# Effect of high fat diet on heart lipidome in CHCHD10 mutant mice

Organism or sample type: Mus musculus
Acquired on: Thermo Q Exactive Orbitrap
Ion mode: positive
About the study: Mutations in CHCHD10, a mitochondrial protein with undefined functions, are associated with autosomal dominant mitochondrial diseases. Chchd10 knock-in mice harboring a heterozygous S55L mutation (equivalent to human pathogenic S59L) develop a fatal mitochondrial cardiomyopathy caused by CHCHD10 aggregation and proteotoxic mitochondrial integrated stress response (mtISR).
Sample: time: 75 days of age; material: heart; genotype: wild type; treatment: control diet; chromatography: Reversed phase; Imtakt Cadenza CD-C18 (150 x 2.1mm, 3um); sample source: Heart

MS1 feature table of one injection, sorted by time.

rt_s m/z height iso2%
685 841.4984 2.2e5 -
686 925.5193 1.8e6 17
686 947.5011 9.1e5 -
686 942.5460 4.0e5 16
686 969.4831 4.0e5 -
686 599.5030 3.1e5 10
712 312.3257 2.2e5 -
714 370.4040 2.0e6 3
714 886.5583 2.3e5 26
715 856.5112 1.0e6 17
715 878.4931 3.0e5 15
719 606.4756 5.4e5 7
724 850.5946 6.5e5 17
728 852.5531 3.6e5 18
728 776.2316 3.5e5 58
730 802.5369 4.5e5 -
743 802.5936 2.4e5 -
745 360.3228 8.1e5 -
746 321.3145 1.6e6 5
746 303.3040 3.2e5 -
750 832.5104 1.9e6 15
750 854.4923 6.3e5 19
750 312.3253 2.2e5 -
751 876.4743 3.1e5 -
751 441.2968 2.8e5 -
752 512.4666 4.0e5 -
756 612.1618 2.6e5 35
758 850.5340 1.0e6 17
760 826.5939 1.1e6 -
761 900.5579 6.1e5 14
761 419.3146 4.7e5 -
761 905.5130 4.3e5 18
761 623.5025 3.9e5 12
762 848.5768 4.0e5 -
762 883.5313 2.4e5 16
762 790.5361 2.3e5 -
763 620.4908 3.0e5 -
763 798.5631 2.9e5 -
765 778.5365 3.7e5 16
765 836.5425 3.1e5 -
765 824.5772 3.0e5 -
765 552.1959 2.4e5 34
770 822.5632 3.5e5 -
776 728.5211 2.4e5 -
776 612.1620 2.4e5 42
777 808.5110 4.1e5 17
781 900.5496 1.3e6 18
781 985.5272 2.8e5 18
782 869.3712 8.3e5 18
782 838.5579 6.9e5 17
782 914.4292 5.4e5 21
782 843.5128 4.6e5 14
782 339.2886 2.3e5 -
783 891.3527 5.6e5 19
783 970.4921 4.5e5 40
783 907.3268 3.7e5 25
783 886.3977 3.1e5 23
783 956.4756 2.4e5 -
784 702.5056 2.6e5 -
787 927.5338 4.2e5 -
787 949.5149 2.6e5 18
788 816.5520 3.2e5 16
790 854.5678 5.9e5 18
792 312.3254 2.5e6 -
792 754.5367 5.5e5 12
792 826.5340 5.2e5 -
795 834.5988 2.9e5 25
795 810.5990 2.4e5 -
795 760.5832 2.2e5 -
795 1175.7008 2.2e5 26
797 1153.7190 4.0e5 22
800 786.5053 1.5e6 14
801 808.4856 3.6e5 14
806 826.5931 2.8e5 21
809 885.4958 3.9e5 -
810 800.5179 1.7e6 -
810 816.4921 3.0e5 -
815 546.4869 2.2e5 -
816 961.5264 5.6e5 29
816 802.5320 5.4e5 -
816 812.5561 4.2e5 66
816 819.5128 3.2e5 -
816 416.3725 2.2e5 -
817 608.4636 1.0e6 9
819 876.5487 3.3e6 -
819 884.5384 1.2e6 21
819 892.5225 6.4e5 -
819 944.5359 2.5e5 -
820 920.5827 3.9e5 -
821 925.5405 3.0e5 -
821 895.5242 2.6e5 -
822 643.5281 2.4e5 -
823 623.5016 2.2e6 10
823 883.5304 1.3e6 -
823 842.5070 9.8e5 22
823 326.3407 9.1e5 -
823 927.4937 8.0e5 24
823 771.5153 4.1e5 -
823 921.4817 3.6e5 32
823 921.5862 2.3e5 -
